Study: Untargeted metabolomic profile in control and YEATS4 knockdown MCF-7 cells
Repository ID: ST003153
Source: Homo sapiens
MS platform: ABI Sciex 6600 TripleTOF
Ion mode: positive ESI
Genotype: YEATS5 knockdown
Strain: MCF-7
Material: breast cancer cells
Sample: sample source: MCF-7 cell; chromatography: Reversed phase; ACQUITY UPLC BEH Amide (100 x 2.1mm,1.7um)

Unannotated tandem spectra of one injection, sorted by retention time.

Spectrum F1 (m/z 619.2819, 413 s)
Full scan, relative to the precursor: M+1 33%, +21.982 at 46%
#mass/charge,Rel. Int.
40.007,13
45.052,13
94.973,13
123.063,13
136.062,13
151.038,13
180.093,70
182.062,26
189.130,13
280.162,13
288.122,13
298.114,13
304.160,13
308.790,13
310.179,13
316.131,40
337.151,13
349.086,13
357.433,13
387.172,100
473.223,40
486.231,26

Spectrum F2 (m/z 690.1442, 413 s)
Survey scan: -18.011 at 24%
#mass/charge,Rel. Int.
42.979,10
97.034,20
123.055,10
136.066,100
213.133,10
232.101,10
233.087,10
276.107,10
297.888,10
299.839,20
302.239,10
310.184,10
310.922,10
316.123,20
318.273,10
332.771,10
387.166,20
428.042,20
454.063,49
524.078,30
550.073,57
568.093,83

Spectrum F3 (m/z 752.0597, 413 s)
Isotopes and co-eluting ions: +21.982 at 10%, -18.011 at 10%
#mass/charge,Rel. Int.
185.840,17
204.092,17
214.057,17
227.018,17
232.086,17
235.151,17
247.076,17
259.794,17
348.087,69
454.051,34
466.002,52
542.066,34
550.076,34
562.026,100
580.026,34
616.496,34
636.058,34
638.005,34
690.161,52
716.040,34
734.045,69
752.069,69

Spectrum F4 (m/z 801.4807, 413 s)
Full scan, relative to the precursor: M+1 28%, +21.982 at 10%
#mass/charge,Rel. Int.
91.108,1
143.135,1
148.065,1
188.929,1
220.136,1
247.138,1
252.132,1
287.028,1
298.233,1
304.191,1
309.759,1
348.095,1
368.194,1
386.133,1
413.239,1
555.356,1
580.039,1
654.442,1
669.364,1
752.408,1
799.005,1
801.482,100

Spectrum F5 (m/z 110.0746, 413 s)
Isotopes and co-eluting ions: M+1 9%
#mass/charge,Rel. Int.
42.904,6
43.993,7
45.946,6
46.072,6
47.907,6
48.072,6
49.065,6
51.977,6
55.046,6
56.051,100
59.087,6
66.035,28
67.041,6
67.943,6
69.049,14
70.040,6
70.977,6
81.050,14
82.053,36
83.064,89
88.992,7
93.045,45

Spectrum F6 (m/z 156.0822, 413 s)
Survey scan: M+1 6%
#mass/charge,Rel. Int.
56.050,8
68.052,4
81.048,9
82.054,18
83.063,63
93.047,35
95.063,7
110.075,100

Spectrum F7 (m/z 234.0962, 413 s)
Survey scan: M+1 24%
#mass/charge,Rel. Int.
45.035,2
54.035,2
55.054,2
56.051,16
78.038,3
80.050,9
81.046,3
82.055,4
83.063,13
84.048,13
89.027,2
93.049,4
95.066,2
101.065,2
106.032,4
110.075,23
111.044,3
112.046,3
123.058,100
130.092,2
155.073,4
173.090,3

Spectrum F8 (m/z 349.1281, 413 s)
#mass/charge,Rel. Int.
97.031,5
98.035,6
136.067,91
137.069,100

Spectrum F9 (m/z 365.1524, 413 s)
#mass/charge,Rel. Int.
86.058,8
97.034,5
114.060,5
116.018,5
130.059,5
132.071,3
133.051,3
136.065,67
137.070,100
140.032,3
142.058,5
147.080,3
151.866,3
153.069,3
156.088,3
160.060,5
165.072,3
178.069,5
187.074,5
216.089,21
249.912,5
310.372,5

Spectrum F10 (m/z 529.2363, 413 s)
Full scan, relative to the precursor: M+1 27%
#mass/charge,Rel. Int.
97.031,7
123.058,6
180.091,100
182.064,27
295.107,4
414.273,4
426.012,4
501.420,4

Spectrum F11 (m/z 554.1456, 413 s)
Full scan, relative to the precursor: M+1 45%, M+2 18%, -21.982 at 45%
#mass/charge,Rel. Int.
70.064,50
97.034,75
123.055,25
125.077,25
147.849,25
150.052,25
180.093,75
182.067,50
211.028,50
213.134,50
231.055,50
235.037,50
305.037,75
307.053,50
310.191,100
363.088,50
389.076,50
405.032,75
425.090,100
479.107,100
509.103,50
554.147,75

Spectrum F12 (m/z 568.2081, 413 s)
#mass/charge,Rel. Int.
171.979,2
175.994,2
177.043,7
211.073,4
213.139,4
231.048,4
231.181,2
233.029,2
235.024,2
243.048,5
246.864,2
271.028,4
306.089,4
311.197,4
421.098,5
438.108,4
439.094,9
475.117,4
493.109,4
550.138,7
554.210,4
568.216,100

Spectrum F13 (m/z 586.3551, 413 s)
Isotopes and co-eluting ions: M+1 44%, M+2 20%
#mass/charge,Rel. Int.
155.010,3
177.036,3
198.775,3
210.168,3
218.860,3
219.243,3
226.170,7
233.065,3
239.009,3
268.135,3
277.299,3
289.177,3
296.052,3
297.170,7
299.024,3
336.949,7
421.095,7
472.028,7
472.293,7
481.315,7
568.209,24
586.361,100

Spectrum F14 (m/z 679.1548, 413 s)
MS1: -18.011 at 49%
#mass/charge,Rel. Int.
97.030,67
123.062,100
136.064,67
229.130,33
232.101,33
235.082,33
247.089,33
250.107,33
261.157,33
272.850,33
279.276,33
289.707,33
332.084,33
340.083,33
348.078,100
428.056,67
472.287,67
500.084,100
539.102,67
540.091,100
586.368,100
662.132,67

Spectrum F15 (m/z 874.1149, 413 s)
#mass/charge,Rel. Int.
153.899,6
174.045,6
179.170,6
204.080,6
236.065,6
238.191,6
249.876,6
259.798,6
264.788,6
283.148,6
297.173,6
300.121,6
384.778,6
388.026,6
400.036,6
502.948,12
562.042,12
580.035,18
657.029,12
716.039,24
734.067,49
752.057,100

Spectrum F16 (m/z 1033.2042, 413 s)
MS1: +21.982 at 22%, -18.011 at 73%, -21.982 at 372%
#mass/charge,Rel. Int.
204.946,5
208.850,5
225.920,5
236.182,5
241.283,5
245.050,5
264.852,5
270.309,5
351.353,10
527.306,10
546.055,15
564.073,100
686.134,95
706.403,10
721.752,10
746.989,10
752.087,15
861.171,10
873.945,10
874.473,24
911.138,24
1033.202,29

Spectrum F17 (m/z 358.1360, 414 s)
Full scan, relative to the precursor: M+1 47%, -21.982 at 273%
#mass/charge,Rel. Int.
47.067,12
69.944,12
70.049,12
84.946,12
110.077,12
123.055,100
124.087,12
137.052,12
143.041,35
194.095,12
208.087,12
209.112,12
212.149,12
218.214,12
221.826,12
225.095,24
228.112,12
229.234,12
243.107,47
313.114,24
341.110,35
358.132,76

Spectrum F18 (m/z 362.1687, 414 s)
#mass/charge,Rel. Int.
72.083,100
84.048,50
86.098,50
88.042,75
97.034,50
98.992,50
102.059,75
123.059,75
124.059,50
130.058,25
131.028,25
132.135,25
134.050,50
136.069,75
137.064,50
142.029,25
147.088,50
150.086,50
183.116,75
201.133,100
245.085,50
266.104,50

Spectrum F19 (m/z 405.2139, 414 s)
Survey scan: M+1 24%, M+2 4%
#mass/charge,Rel. Int.
56.053,4
60.045,7
84.084,49
97.028,8
101.113,5
102.058,98
112.043,12
129.103,74
130.088,47
147.115,93
195.120,5
199.078,9
213.093,12
222.126,5
240.142,22
241.093,16
258.150,67
276.168,22
310.152,5
369.184,11
387.207,24
405.213,100

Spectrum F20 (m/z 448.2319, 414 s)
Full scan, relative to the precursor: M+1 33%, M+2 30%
#mass/charge,Rel. Int.
84.046,9
102.058,9
106.056,6
112.041,6
115.089,6
129.106,35
130.055,13
145.067,6
147.120,6
163.072,6
240.136,6
241.086,6
251.117,6
258.161,9
262.144,6
276.172,6
286.161,6
302.158,6
361.194,16
405.210,22
430.219,16
448.232,100

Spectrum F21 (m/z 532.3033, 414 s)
#mass/charge,Rel. Int.
83.934,14
104.065,14
120.078,14
123.061,14
129.079,14
136.064,14
143.023,100
152.902,14
161.029,14
174.884,14
178.069,14
179.054,14
180.078,14
184.077,85
185.087,43
190.014,14
198.129,14
263.248,14
329.237,29
433.251,29
448.241,43
532.310,81

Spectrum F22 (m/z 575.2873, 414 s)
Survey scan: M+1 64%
#mass/charge,Rel. Int.
173.097,16
179.057,16
181.064,16
184.079,16
185.080,16
191.836,16
201.096,16
212.962,16
214.164,16
223.147,16
231.123,16
242.157,48
244.100,32
245.087,32
262.121,32
288.205,32
331.208,32
375.198,32
407.241,32
440.385,32
502.113,32
575.293,100

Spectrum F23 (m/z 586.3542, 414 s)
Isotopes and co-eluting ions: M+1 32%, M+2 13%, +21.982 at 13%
#mass/charge,Rel. Int.
141.982,3
176.205,3
182.049,3
184.079,3
197.025,3
197.133,5
222.924,3
246.987,3
250.098,5
253.774,3
273.226,3
285.178,10
294.755,3
302.162,3
309.125,3
316.823,3
472.012,5
472.302,8
481.297,5
524.109,5
568.058,5
586.351,100

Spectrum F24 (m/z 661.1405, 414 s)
#mass/charge,Rel. Int.
59.937,20
86.099,20
121.019,20
123.058,60
134.043,20
136.062,20
185.137,20
216.794,20
227.124,20
233.954,20
238.972,20
247.109,20
330.064,20
343.133,40
365.800,20
383.194,20
393.298,20
401.949,20
415.049,40
428.051,40
586.355,100
661.145,40

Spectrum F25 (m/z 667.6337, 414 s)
#mass/charge,Rel. Int.
97.031,32
123.056,32
136.065,100
137.069,21
153.076,21
232.088,32
233.097,21
348.092,21
428.053,43
429.072,43
430.074,43
431.065,54
432.061,21
464.970,21
469.984,21
524.077,32
525.088,32
526.090,54
527.096,32
528.071,21
533.004,21
544.093,21

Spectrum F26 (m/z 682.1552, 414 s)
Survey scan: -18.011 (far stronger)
#mass/charge,Rel. Int.
136.067,26
174.175,17
192.849,9
212.913,17
214.164,9
222.746,17
229.081,9
232.092,17
234.047,9
245.933,9
250.107,9
262.986,9
348.092,17
416.034,17
428.074,17
530.072,72
542.101,17
544.089,17
612.263,17
647.142,17
665.119,100
668.367,17

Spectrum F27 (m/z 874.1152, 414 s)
#mass/charge,Rel. Int.
173.817,11
204.098,11
205.007,11
217.092,11
221.268,11
227.086,21
232.094,11
237.110,11
240.245,11
251.099,11
325.671,11
484.960,21
540.035,21
562.005,42
580.049,21
598.990,21
636.071,21
665.126,21
702.096,21
734.048,83
745.960,21
752.053,100

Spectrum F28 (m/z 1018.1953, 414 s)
#mass/charge,Rel. Int.
167.979,10
193.168,10
229.147,10
232.090,30
304.059,10
335.725,10
345.281,10
348.081,10
404.077,10
428.458,10
477.755,10
488.657,10
495.327,10
500.008,10
503.244,10
504.566,10
515.436,10
564.059,20
664.152,40
873.961,20
874.481,100
1018.200,20

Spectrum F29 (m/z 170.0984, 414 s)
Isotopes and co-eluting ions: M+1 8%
#mass/charge,Rel. Int.
56.052,8
66.035,3
68.051,10
72.083,3
81.046,12
82.067,4
83.062,37
93.046,3
95.064,12
96.073,42
97.080,15
107.062,3
109.082,20
124.090,100
125.074,5

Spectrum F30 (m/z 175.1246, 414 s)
#mass/charge,Rel. Int.
42.035,2
43.030,4
58.997,4
60.056,14
70.067,100
71.050,4
72.082,4
74.027,4
83.064,7
84.082,18
88.040,4
93.043,4
95.062,4
96.070,4
97.077,4
98.067,4
98.989,4
100.990,11
109.080,7
116.076,7
124.089,11
130.101,4

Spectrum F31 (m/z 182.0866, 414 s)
#mass/charge,Rel. Int.
43.017,9
45.023,9
54.987,9
56.008,9
59.050,17
68.051,34
69.061,26
70.065,26
77.039,26
83.000,17
87.070,17
91.056,87
95.063,43
96.998,26
98.978,50
99.980,26
102.094,17
107.051,26
119.052,100
123.042,60
136.080,34
167.044,52

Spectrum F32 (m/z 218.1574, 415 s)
#mass/charge,Rel. Int.
44.051,5
46.067,7
56.053,5
57.036,2
58.046,2
69.057,2
70.068,5
74.025,5
81.073,2
82.066,2
83.053,2
84.080,100
85.032,11
89.065,2
95.049,2
98.978,7
102.060,2
112.079,2
130.088,5
145.080,17
147.119,5
156.072,5

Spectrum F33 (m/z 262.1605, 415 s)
#mass/charge,Rel. Int.
60.084,7
65.036,4
70.065,70
71.071,14
72.084,4
74.038,4
76.040,4
78.987,4
84.084,21
86.099,40
115.091,7
130.058,11
139.092,7
142.034,14
145.080,7
158.954,14
166.068,7
166.970,7
175.124,14
184.973,100
202.977,14
244.061,7

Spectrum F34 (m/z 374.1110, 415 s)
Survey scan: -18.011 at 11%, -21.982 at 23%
#mass/charge,Rel. Int.
55.080,40
56.051,20
70.069,40
74.002,20
84.043,60
86.099,20
88.090,20
101.046,20
110.095,20
115.044,40
116.076,20
123.061,60
124.064,20
130.058,20
136.065,100
138.172,20
140.017,20
148.066,40
158.953,20
160.885,20
175.123,20
184.975,40

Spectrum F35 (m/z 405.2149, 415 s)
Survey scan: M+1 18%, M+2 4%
#mass/charge,Rel. Int.
84.084,54
97.037,6
101.111,6
102.059,76
112.040,19
123.056,5
129.108,82
130.088,51
147.117,89
199.076,11
213.098,8
222.134,8
240.142,29
241.089,13
258.152,66
276.173,30
327.192,6
351.179,6
363.200,12
369.200,8
387.202,21
405.213,100

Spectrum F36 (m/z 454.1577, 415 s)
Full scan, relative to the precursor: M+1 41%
#mass/charge,Rel. Int.
56.052,10
70.067,10
75.099,10
84.082,29
97.031,29
102.056,38
105.023,10
110.038,10
129.109,48
130.090,19
136.069,29
145.065,19
147.119,29
181.051,100
208.109,19
240.140,48
258.154,62
276.170,29
325.111,29
363.195,19
387.207,29
405.213,55

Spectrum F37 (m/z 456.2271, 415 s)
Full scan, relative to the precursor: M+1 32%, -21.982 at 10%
#mass/charge,Rel. Int.
63.983,14
70.065,100
97.034,28
112.028,14
116.071,28
123.058,70
130.047,14
136.065,70
137.071,14
195.081,42
199.114,42
213.094,42
226.089,28
227.111,70
230.118,73
250.103,28
325.694,28
341.162,56
342.142,42
359.181,28
386.282,28
456.233,56

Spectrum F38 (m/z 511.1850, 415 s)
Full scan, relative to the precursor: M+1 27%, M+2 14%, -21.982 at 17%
#mass/charge,Rel. Int.
70.065,9
87.026,4
97.030,9
123.061,4
136.077,4
148.864,4
163.122,4
172.078,4
176.153,4
188.051,4
192.846,4
201.882,4
213.096,4
218.881,4
227.101,4
231.040,4
232.081,4
239.168,4
250.087,4
364.085,9
365.123,17
511.182,100

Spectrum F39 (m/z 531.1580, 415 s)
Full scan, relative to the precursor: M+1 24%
#mass/charge,Rel. Int.
86.107,5
105.005,2
123.053,2
123.859,2
129.112,2
182.094,2
182.212,2
184.079,100
196.079,2
197.118,2
224.049,2
228.987,2
256.151,2
258.087,2
275.225,2
275.881,2
285.197,2
286.835,2
308.091,5
327.070,2
402.158,5
511.179,9

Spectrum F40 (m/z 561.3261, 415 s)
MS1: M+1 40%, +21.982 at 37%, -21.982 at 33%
#mass/charge,Rel. Int.
86.096,14
136.061,14
155.089,14
184.079,27
190.123,7
195.118,7
199.852,7
202.011,7
213.135,14
232.088,7
250.105,14
252.141,14
310.184,34
319.251,14
349.199,27
407.244,100
446.259,14
461.100,14
501.169,14
531.292,14
543.110,14
561.319,34

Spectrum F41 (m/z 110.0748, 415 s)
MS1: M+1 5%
#mass/charge,Rel. Int.
41.044,8
41.975,8
43.030,8
43.977,8
44.954,8
48.925,8
49.061,9
50.018,8
50.907,8
51.031,8
52.963,8
54.035,18
55.046,8
56.051,100
66.036,44
69.050,9
81.045,44
82.054,44
83.065,82
84.905,9
93.049,87
110.072,18

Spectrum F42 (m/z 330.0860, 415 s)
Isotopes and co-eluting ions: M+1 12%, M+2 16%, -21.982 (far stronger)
#mass/charge,Rel. Int.
46.023,6
57.033,6
60.903,6
70.065,6
80.976,17
82.964,6
97.031,6
98.097,6
98.987,100
118.092,6
149.029,12
152.038,17
191.050,12
201.038,17
237.051,12
255.043,12
256.027,12
273.073,12
278.089,12
285.055,29
312.078,29
313.072,12

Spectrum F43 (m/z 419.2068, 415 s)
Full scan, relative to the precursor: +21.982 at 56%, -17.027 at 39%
#mass/charge,Rel. Int.
57.074,67
71.089,67
78.036,67
100.046,67
102.062,67
123.059,67
136.065,33
137.046,33
149.043,33
155.199,33
168.094,33
169.099,33
171.057,33
173.107,33
174.075,33
176.145,33
184.079,33
191.124,100
201.036,67
268.102,67
341.201,67
401.181,67

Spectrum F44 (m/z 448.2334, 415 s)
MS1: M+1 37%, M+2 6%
#mass/charge,Rel. Int.
70.070,8
123.059,8
123.862,4
130.055,15
136.067,4
140.095,4
147.085,4
163.836,4
192.081,4
198.949,8
269.137,8
286.173,8
302.160,11
312.130,8
315.194,8
319.196,8
361.194,8
389.182,11
400.204,8
412.214,8
430.225,15
448.235,100

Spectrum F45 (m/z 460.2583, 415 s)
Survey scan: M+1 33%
#mass/charge,Rel. Int.
60.047,3
84.084,7
86.099,2
87.046,2
101.110,2
111.097,2
116.073,5
129.106,100
130.051,2
136.080,2
139.094,2
198.133,14
216.141,56
244.171,6
267.153,5
268.139,3
309.175,21
327.177,12
345.182,8
363.211,3
448.247,6
460.261,36

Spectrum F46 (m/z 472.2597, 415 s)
#mass/charge,Rel. Int.
84.087,8
102.058,8
123.059,8
129.106,100
130.056,4
135.875,4
136.064,8
137.074,4
148.065,8
198.129,8
216.145,20
240.140,20
244.184,8
293.083,8
309.168,8
327.175,12
339.180,8
357.197,8
388.104,8
403.120,8
460.258,12
472.257,43

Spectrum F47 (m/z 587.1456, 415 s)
#mass/charge,Rel. Int.
72.080,12
154.918,6
161.854,6
176.190,12
180.133,6
182.077,6
200.057,6
211.153,6
211.770,12
216.070,6
218.922,6
251.042,6
280.101,6
302.370,6
308.096,6
314.032,6
326.131,6
458.090,18
472.263,12
569.118,12
569.225,12
587.141,100

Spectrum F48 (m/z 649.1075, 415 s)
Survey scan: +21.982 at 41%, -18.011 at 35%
#mass/charge,Rel. Int.
43.946,4
86.098,4
97.030,100
113.034,4
136.062,4
160.147,4
174.218,4
187.097,4
195.016,4
204.090,4
213.022,22
215.903,4
226.946,4
227.084,4
228.290,4
244.208,4
267.912,4
269.213,4
325.055,61
412.248,9
482.207,9
587.356,9

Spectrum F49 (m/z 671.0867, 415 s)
#mass/charge,Rel. Int.
97.035,2
116.050,2
119.015,5
120.064,2
120.970,5
122.952,2
151.894,2
191.820,2
208.777,2
215.127,2
216.256,2
232.943,2
235.007,5
250.105,5
252.277,2
263.230,2
272.706,2
281.971,2
324.058,5
325.055,5
345.979,5
347.044,100

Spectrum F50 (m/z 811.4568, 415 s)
#mass/charge,Rel. Int.
161.016,12
173.197,12
175.949,12
182.882,12
187.122,12
189.829,12
200.140,12
216.900,12
243.129,12
252.306,12
261.748,12
305.332,12
309.917,24
315.726,12
326.237,12
347.049,36
538.684,24
635.338,24
671.364,24
689.123,24
724.673,24
811.455,100

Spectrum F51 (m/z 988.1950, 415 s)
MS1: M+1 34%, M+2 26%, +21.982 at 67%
#mass/charge,Rel. Int.
428.042,2
476.907,2
524.074,10
542.095,11
664.145,100
665.159,2
811.115,2
811.467,3
811.795,2
811.955,2
902.488,2
988.204,2

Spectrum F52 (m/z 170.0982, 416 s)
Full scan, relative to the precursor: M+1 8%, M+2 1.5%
#mass/charge,Rel. Int.
56.051,9
68.051,7
80.051,2
81.045,26
83.063,51
95.064,11
96.071,60
97.077,12
107.064,2
109.083,15
124.090,100
125.074,3

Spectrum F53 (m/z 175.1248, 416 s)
#mass/charge,Rel. Int.
42.036,4
43.053,4
45.032,2
45.941,2
56.049,4
59.049,2
60.057,11
70.067,100
71.052,4
72.081,4
80.977,4
83.063,6
84.082,19
96.073,4
98.986,4
100.991,11
109.077,4
112.083,4
116.073,8
124.092,11
129.034,4
130.096,4

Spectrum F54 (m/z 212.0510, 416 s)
#mass/charge,Rel. Int.
43.030,11
44.050,100
70.067,2
80.974,5
86.074,2
87.056,12
89.065,2
90.055,39
95.062,4
104.990,4
105.970,2
114.068,23
115.056,6
122.999,50
123.982,67
212.051,2

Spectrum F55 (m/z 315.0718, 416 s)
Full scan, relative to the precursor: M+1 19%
#mass/charge,Rel. Int.
60.044,7
69.035,4
70.068,36
72.086,4
75.056,4
84.080,7
85.033,4
87.036,4
90.059,7
96.047,11
97.030,100
97.992,4
108.046,4
114.056,18
115.088,4
117.067,4
122.999,7
123.987,18
127.040,4
169.077,7
182.054,7
187.114,11

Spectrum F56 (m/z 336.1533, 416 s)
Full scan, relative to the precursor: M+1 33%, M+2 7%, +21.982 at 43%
#mass/charge,Rel. Int.
74.028,4
84.046,53
87.060,6
88.038,4
97.030,6
101.072,4
111.062,4
116.039,4
125.047,4
126.060,100
130.053,4
133.066,23
136.065,4
138.056,11
144.073,6
151.088,4
157.064,4
167.084,6
168.070,8
181.056,4
184.977,6
204.094,8

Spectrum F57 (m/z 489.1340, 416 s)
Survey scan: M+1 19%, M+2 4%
#mass/charge,Rel. Int.
112.050,3
184.077,31
226.094,6
264.047,100
280.105,4
360.071,39
378.092,19
489.132,9

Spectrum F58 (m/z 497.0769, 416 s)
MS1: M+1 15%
#mass/charge,Rel. Int.
69.036,3
70.063,3
85.102,3
97.031,100
98.992,7
123.062,3
136.062,3
147.187,3
166.068,3
172.078,7
173.035,7
178.047,3
184.081,14
195.002,3
197.102,3
213.026,10
227.075,10
264.049,39
325.058,10
360.068,19
363.008,7
378.078,10

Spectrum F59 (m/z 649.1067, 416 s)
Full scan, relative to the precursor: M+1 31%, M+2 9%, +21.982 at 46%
#mass/charge,Rel. Int.
55.899,2
97.028,100
136.069,2
145.882,2
165.079,2
170.199,2
184.980,2
195.010,5
213.026,23
225.184,2
227.067,5
233.110,2
246.930,2
266.031,2
266.898,2
292.842,2
324.048,2
324.159,2
324.346,2
325.053,50
336.070,2
608.108,5

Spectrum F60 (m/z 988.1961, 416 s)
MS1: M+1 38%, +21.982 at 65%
#mass/charge,Rel. Int.
136.072,4
261.134,4
428.054,3
452.064,3
524.087,3
531.036,3
532.051,3
542.085,13
628.072,4
646.070,9
664.141,100
768.097,3

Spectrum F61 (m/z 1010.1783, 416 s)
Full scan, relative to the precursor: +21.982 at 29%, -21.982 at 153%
#mass/charge,Rel. Int.
191.793,4
199.108,4
201.110,4
259.029,4
365.255,4
397.482,4
424.401,4
450.049,4
469.375,4
524.100,4
542.092,7
546.058,11
564.070,95
576.251,4
607.408,4
664.141,55
665.181,7
686.120,100
870.119,7
888.115,14
986.222,7
1010.185,21

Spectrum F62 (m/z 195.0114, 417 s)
#mass/charge,Rel. Int.
56.998,100
59.049,100
74.092,100
89.059,100
110.047,100
122.031,100
123.979,100
126.139,86
131.124,86
132.899,86
133.064,100
135.097,86
136.131,86
138.073,86
139.123,86
141.085,86
142.173,86
148.962,86
150.062,86
163.049,100
179.134,100
179.778,100

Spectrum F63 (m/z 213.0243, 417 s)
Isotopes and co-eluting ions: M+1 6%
#mass/charge,Rel. Int.
43.032,21
44.051,54
45.055,100
63.067,11
66.986,11
67.983,21
69.045,21
70.068,68
72.063,11
73.049,11
77.041,11
88.062,11
90.058,32
91.058,43
96.084,11
97.034,21
97.996,11
110.075,21
115.071,43
116.077,21
122.999,32
123.987,43
